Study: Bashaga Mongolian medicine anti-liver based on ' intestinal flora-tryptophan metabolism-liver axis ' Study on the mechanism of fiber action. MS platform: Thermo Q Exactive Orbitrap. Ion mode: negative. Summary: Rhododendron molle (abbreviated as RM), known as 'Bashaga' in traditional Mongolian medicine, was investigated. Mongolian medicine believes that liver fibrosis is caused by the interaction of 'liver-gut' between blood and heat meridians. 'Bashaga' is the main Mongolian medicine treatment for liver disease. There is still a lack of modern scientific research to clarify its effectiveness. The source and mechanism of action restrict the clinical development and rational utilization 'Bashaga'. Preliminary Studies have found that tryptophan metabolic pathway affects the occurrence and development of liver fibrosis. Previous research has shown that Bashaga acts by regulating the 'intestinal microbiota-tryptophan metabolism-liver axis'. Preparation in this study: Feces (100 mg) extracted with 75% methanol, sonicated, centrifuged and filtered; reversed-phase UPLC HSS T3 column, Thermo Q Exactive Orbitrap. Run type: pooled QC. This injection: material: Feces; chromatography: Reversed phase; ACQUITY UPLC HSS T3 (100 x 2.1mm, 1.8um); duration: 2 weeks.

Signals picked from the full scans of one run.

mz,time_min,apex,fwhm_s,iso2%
473.3272,9.14,2.6e5,9,-
401.2699,9.14,1.6e5,11,-
225.8969,9.14,6.8e4,15,-
221.8421,9.14,4.6e4,39,-
242.8872,9.14,4.3e4,11,-
353.8488,9.14,3.3e4,13,-
259.8775,9.14,2.7e4,13,-
501.3204,9.14,2.6e4,15,-
215.8679,9.17,1.1e5,17,-
457.3324,9.17,9.2e4,9,-
441.2316,9.17,8.1e4,13,-
535.4006,9.17,7.8e4,17,-
217.8650,9.17,6.8e4,13,-
127.8690,9.17,6.8e4,19,-
299.7302,9.17,4.9e4,13,-
116.9239,9.17,4.8e4,11,-
246.8638,9.17,3.8e4,15,-
102.9322,9.17,3.5e4,47,-
161.8489,9.17,3.0e4,9,-
185.9254,9.17,3.0e4,43,-
349.2745,9.17,2.6e4,17,-
165.9080,9.17,2.5e4,28,-
129.0182,9.17,2.5e4,37,-
116.9199,9.21,5.0e5,9,-
375.2905,9.21,4.2e5,11,-
416.1427,9.21,3.1e5,6,-
469.3323,9.21,2.9e5,6,-
443.1737,9.21,2.9e5,15,-
458.0851,9.21,2.8e5,6,-
445.1741,9.21,1.9e5,9,-
325.2747,9.21,1.6e5,13,-
627.4831,9.21,4.0e4,28,-
471.3111,9.21,3.6e4,22,-
506.3404,9.21,3.5e4,22,-
445.3323,9.25,5.0e5,9,-
426.1716,9.25,3.4e5,9,-
482.1461,9.25,1.6e5,9,-
106.0397,9.25,1.0e5,9,-
481.2572,9.25,7.6e4,19,-
441.2627,9.25,4.0e4,13,-
294.8307,9.25,2.7e4,15,-
467.3149,9.28,2.0e5,13,-
711.4161,9.28,1.1e5,6,-
313.1114,9.28,8.8e4,17,-
234.1577,9.28,3.7e4,15,-
197.9057,9.28,3.2e4,17,-
216.8800,9.32,5.3e5,11,-
582.2333,9.32,5.0e5,6,-
618.2100,9.32,4.2e5,9,-
620.2068,9.32,3.9e5,9,-
118.8985,9.32,3.5e5,13,-
584.2296,9.32,3.3e5,9,-
218.8761,9.32,2.8e5,11,-
152.8855,9.32,2.6e5,11,-
494.3335,9.32,2.4e5,6,-
194.9051,9.32,1.6e5,9,-
120.8955,9.32,1.4e5,11,-
532.3020,9.32,1.2e5,9,-
321.2433,9.32,1.2e5,9,-
622.2034,9.32,1.1e5,9,-
469.3102,9.32,1.1e5,9,-
564.2389,9.32,1.1e5,9,-
189.8608,9.32,1.0e5,6,-
507.2340,9.32,9.7e4,13,-
151.8887,9.32,9.3e4,15,-
617.5101,9.32,8.8e4,11,-
473.3636,9.32,8.4e4,22,-
497.2943,9.32,8.4e4,11,-
539.1715,9.32,8.2e4,15,-
119.8987,9.32,7.9e4,11,-
169.8332,9.32,6.6e4,19,-
148.9691,9.32,6.4e4,11,-
573.4152,9.32,5.5e4,11,-
606.4453,9.32,5.5e4,24,-
262.8583,9.32,5.1e4,22,-
511.2731,9.32,4.0e4,13,-
259.8162,9.32,2.3e4,19,-
466.3311,9.35,2.5e5,11,-
437.3272,9.35,8.3e4,17,-
121.9428,9.35,4.2e4,15,-
171.8307,9.35,3.5e4,11,-
538.3232,9.39,4.5e5,9,-
146.9226,9.39,1.8e5,41,-
511.3046,9.39,1.7e5,9,-
567.3323,9.39,1.4e5,9,-
475.3272,9.39,1.2e5,9,-
148.9177,9.39,8.0e4,71,-
463.3430,9.39,5.9e4,9,-
429.3011,9.39,5.0e4,17,-
411.8809,9.39,3.8e4,86,-
219.8717,9.39,2.9e4,13,-
171.9461,9.39,2.5e4,34,-
186.9333,9.39,2.5e4,13,-
459.3118,9.42,2.4e5,9,-
440.1189,9.42,2.1e5,6,-
415.1794,9.42,1.6e5,6,-
621.4006,9.42,1.6e5,6,-
564.3386,9.42,9.7e4,9,-
236.8167,9.42,9.0e4,24,-
671.3642,9.42,7.9e4,6,-
222.8295,9.42,7.8e4,15,-
541.3204,9.42,3.5e4,15,-
600.5201,9.42,3.4e4,39,-
225.1493,9.42,3.3e4,30,-
157.9302,9.42,2.9e4,19,-
232.8250,9.42,2.7e4,35,-
270.7786,9.42,2.7e4,11,-
234.8555,9.42,2.7e4,9,-
594.3775,9.46,3.6e5,11,-
427.2855,9.46,2.5e5,6,-
283.2279,9.46,1.7e5,11,-
157.8619,9.46,4.0e4,17,-
340.8547,9.46,3.2e4,19,-
781.5617,9.46,3.0e4,11,-
404.8463,9.46,2.9e4,19,-
637.4673,9.46,2.6e4,26,-
252.9163,9.46,2.4e4,13,-
413.3061,9.50,3.8e5,9,-
129.9352,9.50,1.2e5,43,-
358.8413,9.50,3.4e4,15,-
212.9104,9.50,3.1e4,13,-
519.0729,9.50,2.6e4,11,-
176.8362,9.50,2.5e4,9,-
356.2807,9.53,2.4e5,9,-
173.9253,9.53,1.9e5,43,-
229.9007,9.53,1.3e5,19,-
205.8391,9.53,1.1e5,17,-
163.8964,9.53,9.7e4,17,-
207.8362,9.53,9.4e4,17,-
119.9063,9.53,7.3e4,15,-
447.3481,9.53,6.8e4,9,-
435.3123,9.53,6.6e4,13,-
165.8936,9.53,5.3e4,9,-
225.8970,9.53,4.9e4,15,-
295.7361,9.53,3.6e4,13,-
209.8333,9.53,3.5e4,15,-
580.2866,9.53,3.5e4,49,-
208.8245,9.53,3.1e4,26,-
154.8678,9.53,3.1e4,11,-
161.8489,9.53,2.8e4,9,-
408.7890,9.53,2.6e4,32,-
182.8959,9.53,2.6e4,49,-
155.8646,9.57,1.4e5,21,-
229.9157,9.57,6.0e4,88,-
198.8638,9.57,4.5e4,15,-
246.8639,9.57,3.5e4,19,-
217.9006,9.57,2.4e4,30,-
354.8290,9.57,2.4e4,24,-
433.3323,9.60,2.6e5,8,-
719.5097,9.60,1.9e5,13,-
106.0398,9.60,1.7e5,15,-
471.3477,9.60,1.1e5,8,-
569.1820,9.60,3.4e4,13,-
111.0188,9.60,3.2e4,28,-
306.8233,9.60,3.0e4,9,-
517.0753,9.60,2.9e4,15,-
509.3850,9.60,2.8e4,36,-
415.1396,9.60,2.6e4,24,-
427.2826,9.64,4.6e5,8,-
455.3167,9.64,4.1e5,8,-
397.1687,9.64,4.0e5,8,-
473.2884,9.64,3.9e5,6,-
490.2788,9.64,3.1e5,6,-
436.3513,9.64,2.9e5,26,-
498.3441,9.64,2.3e5,15,-
365.2302,9.64,1.7e5,8,-
593.3695,9.64,1.5e5,8,-
503.2107,9.64,6.6e4,13,-
347.2590,9.64,6.2e4,13,-
215.9933,9.64,4.4e4,13,-
537.2446,9.64,4.3e4,19,-
472.3287,9.64,4.0e4,15,-
543.3355,9.64,4.0e4,13,-
496.3294,9.64,3.4e4,15,-
471.3108,9.67,4.3e5,8,-
478.1345,9.67,3.8e5,8,70
436.1922,9.67,3.4e5,8,-
498.1925,9.67,2.9e5,8,-
452.1871,9.67,2.7e5,8,-
553.1198,9.67,2.7e5,8,-
514.1110,9.67,2.6e5,11,98
537.3201,9.67,2.6e5,17,-
488.1639,9.67,1.8e5,8,-
449.1480,9.67,1.6e5,6,-
134.8892,9.67,1.2e5,17,-
321.0433,9.67,9.9e4,15,-
444.3118,9.67,8.3e4,15,-
518.1051,9.67,8.3e4,8,-
451.1794,9.67,7.6e4,9,-
301.0330,9.67,7.4e4,17,-
477.3595,9.67,6.1e4,8,-
115.9236,9.67,5.7e4,23,-
425.2831,9.67,5.3e4,15,-
134.8513,9.67,5.2e4,17,-
138.8948,9.67,4.9e4,8,-
411.1263,9.67,4.8e4,9,-
115.9156,9.67,4.6e4,8,-
377.1062,9.67,4.5e4,11,-
564.3384,9.71,3.6e5,11,-
382.2965,9.71,6.7e4,15,-
269.2125,9.71,2.8e4,11,-
342.8548,9.71,2.6e4,47,-
728.4866,9.71,2.5e4,24,-
471.3250,9.74,1.2e5,13,-
326.9034,9.74,7.2e4,45,-
437.3544,9.74,5.5e4,24,-
299.9189,9.74,2.8e4,45,-
431.1928,9.74,2.8e4,13,-
437.3273,9.74,2.7e4,11,-
518.3728,9.78,4.8e5,6,-
114.9328,9.78,4.6e5,101,-
150.8885,9.78,3.4e5,17,-
528.4016,9.78,3.4e5,9,-
375.1485,9.78,3.0e5,6,-
118.9256,9.78,3.0e5,82,-
192.9282,9.78,1.9e5,90,-
452.2784,9.78,1.8e5,21,-
393.1375,9.78,1.6e5,6,-
605.4423,9.78,1.4e5,58,-
691.5391,9.78,1.3e5,41,-
612.3156,9.78,1.3e5,13,-
134.8882,9.78,1.2e5,19,-
152.8856,9.78,1.1e5,15,-
134.8989,9.78,1.1e5,15,-
120.8955,9.78,1.0e5,17,-
521.2946,9.78,9.9e4,17,-
218.8761,9.78,9.4e4,11,-
258.9158,9.78,9.2e4,77,-
535.4004,9.78,8.5e4,41,-
194.9236,9.78,8.1e4,52,-
394.8905,9.78,6.5e4,79,-
151.8887,9.78,4.9e4,13,-
527.3047,9.78,4.6e4,6,-
398.8866,9.78,4.3e4,15,-
134.9347,9.78,4.3e4,11,-
277.9066,9.78,4.0e4,17,-
564.4360,9.78,3.8e4,9,-
396.1164,9.82,5.2e5,9,-
406.1453,9.82,4.8e5,11,-
371.1530,9.82,4.2e5,9,-
607.4580,9.82,4.1e5,13,-
356.2054,9.82,3.0e5,9,-
117.9179,9.82,2.9e5,49,-
461.3274,9.82,1.6e5,11,-
146.9225,9.82,1.5e5,26,-
440.0556,9.82,1.4e5,6,-
407.2026,9.82,1.3e5,11,-
639.4838,9.82,7.6e4,9,-
459.3480,9.82,7.3e4,19,-
629.4397,9.82,6.8e4,9,-
603.4262,9.82,6.7e4,17,-
211.9139,9.82,4.3e4,43,-
356.0470,9.82,4.3e4,13,-
507.2725,9.85,1.3e5,11,-
353.2310,9.85,1.0e5,9,-
535.3481,9.85,8.5e4,13,-
385.1688,9.85,6.9e4,15,-
512.3047,9.85,6.9e4,15,-
115.9151,9.85,6.4e4,41,-
174.8630,9.85,5.3e4,41,-
377.2729,9.85,3.6e4,13,-
146.9263,9.85,3.0e4,9,-
268.7791,9.85,2.5e4,58,-
516.1081,9.89,2.3e5,9,-
609.4735,9.89,1.2e5,11,-
410.2734,9.89,1.1e5,6,-
563.2966,9.89,8.9e4,43,-
653.5107,9.89,4.6e4,28,-
563.4318,9.89,2.5e4,13,-
473.3272,9.92,5.0e5,9,-
473.2907,9.92,2.1e5,9,-
615.3149,9.92,2.8e4,13,-
219.8451,9.92,2.6e4,26,-
326.2700,9.96,2.1e5,6,-
461.3638,9.96,5.7e4,9,-
415.3217,9.96,4.3e4,11,-
157.8619,9.96,3.3e4,17,-
165.9282,9.96,3.3e4,22,-
129.0546,9.96,2.6e4,19,-
215.9933,9.96,2.4e4,30,-
356.1297,10.00,3.9e5,9,-
346.1008,10.00,2.6e5,9,-
509.2883,10.00,2.2e5,6,-
541.2260,10.00,1.9e5,6,-
412.1047,10.00,1.7e5,9,-
325.2172,10.00,1.7e5,13,-
473.3635,10.00,1.3e5,9,-
339.1268,10.00,1.3e5,9,-
348.0977,10.00,1.1e5,6,-
463.2834,10.00,1.1e5,6,-
325.1325,10.00,8.8e4,9,-
323.2593,10.00,8.4e4,6,-
236.8168,10.00,5.6e4,24,-
420.8421,10.00,3.5e4,17,-
426.8282,10.00,3.3e4,11,-
365.1425,10.00,3.2e4,6,-
195.1384,10.00,3.1e4,11,-
189.8572,10.00,2.5e4,13,-
113.9250,10.03,4.9e5,47,-
234.8196,10.03,1.7e5,26,-
327.2904,10.03,1.5e5,13,-
565.3592,10.03,1.2e5,15,-
338.2702,10.03,8.9e4,15,-
215.8681,10.03,4.1e4,19,-
358.8413,10.03,4.1e4,15,-
523.3095,10.03,3.9e4,15,-
554.3822,10.03,3.6e4,13,-
345.8937,10.03,3.5e4,19,-
716.3935,10.03,3.2e4,13,-
310.8415,10.03,3.1e4,36,-
481.2579,10.03,2.8e4,13,-
199.8897,10.03,2.7e4,13,-
224.8265,10.03,2.6e4,22,-
376.8531,10.03,2.5e4,21,-
127.0138,10.03,2.4e4,15,-
365.2370,10.07,2.0e5,15,-
146.9224,10.07,7.6e4,17,-
163.8964,10.07,6.9e4,21,-
299.2591,10.07,5.8e4,6,-
119.9064,10.07,4.4e4,11,-
214.8793,10.07,3.9e4,17,-
480.2869,10.07,3.2e4,13,-
363.9098,10.07,3.1e4,28,-
244.8484,10.07,3.0e4,17,-
408.7907,10.07,2.9e4,17,-
255.8220,10.07,2.9e4,15,-
262.9119,10.07,2.9e4,13,-
434.2733,10.10,5.2e5,8,-
378.3015,10.10,2.1e5,11,-
431.3167,10.10,1.3e5,17,-
129.9352,10.10,9.3e4,15,-
475.3426,10.10,7.1e4,11,-
163.9125,10.10,5.9e4,41,-
286.8410,10.10,2.9e4,34,-
227.9062,10.10,2.9e4,36,-
705.5302,10.14,1.7e5,8,-
447.3479,10.14,1.1e5,6,-
316.7786,10.14,8.1e4,28,-
397.1686,10.14,5.1e4,13,-
123.9009,10.14,3.8e4,28,-
339.7611,10.14,3.2e4,15,-
481.2994,10.17,3.1e5,17,-
456.1610,10.17,2.7e5,11,-
217.8534,10.17,2.6e5,64,-
499.3101,10.17,1.9e5,24,-
125.9276,10.17,1.0e5,15,-
479.2838,10.17,8.2e4,32,-
218.8523,10.17,7.6e4,26,-
215.0012,10.17,4.9e4,15,-
208.8243,10.17,4.2e4,30,-
191.1071,10.17,4.2e4,47,-
100.9243,10.17,3.4e4,30,-
223.8405,10.21,8.0e4,30,-
212.9104,10.21,6.8e4,21,-
519.2784,10.21,6.4e4,17,-
257.8565,10.21,6.1e4,30,-
235.8436,10.21,5.1e4,38,-
216.0127,10.21,4.4e4,19,-
378.7535,10.21,4.2e4,11,-
365.9107,10.21,3.2e4,11,-
335.9155,10.21,3.0e4,26,-
280.9831,10.21,2.9e4,8,-
427.2981,10.24,3.9e5,9,-
256.8462,10.24,3.8e5,34,-
433.3322,10.24,3.7e5,9,-
382.1452,10.24,3.6e5,6,-
372.1163,10.24,1.9e5,6,-
352.2855,10.24,1.2e5,13,-
257.8463,10.24,9.9e4,32,-
295.9225,10.24,8.7e4,21,-
174.8863,10.24,7.4e4,32,-
323.8134,10.24,7.2e4,21,-
209.0450,10.24,6.7e4,17,-
351.1481,10.24,6.7e4,13,-
238.8353,10.24,6.5e4,28,-
413.8815,10.24,6.0e4,49,-
338.7610,10.24,6.0e4,34,-
189.8502,10.24,5.6e4,36,-
359.8631,10.24,5.5e4,75,-
321.2198,10.24,3.9e4,21,-
589.4473,10.28,2.5e5,49,-
438.1198,10.28,1.8e5,11,-
461.3637,10.28,1.5e5,15,-
677.5233,10.28,1.3e5,28,-
507.2728,10.28,8.9e4,19,-
572.2918,10.28,8.2e4,23,-
274.8854,10.28,7.1e4,19,-
306.8232,10.28,5.4e4,26,-
471.3477,10.28,4.8e4,17,-
228.9047,10.28,4.7e4,34,-
225.1492,10.28,4.4e4,21,-
465.3041,10.28,3.9e4,19,-
286.8839,10.28,3.8e4,32,-
426.8017,10.28,3.8e4,28,-
367.9059,10.28,3.5e4,21,-
429.1950,10.32,3.6e5,8,-
184.9151,10.32,1.4e5,64,-
293.2123,10.32,1.2e5,13,-
157.9697,10.32,6.8e4,13,-
132.8667,10.35,4.9e5,13,-
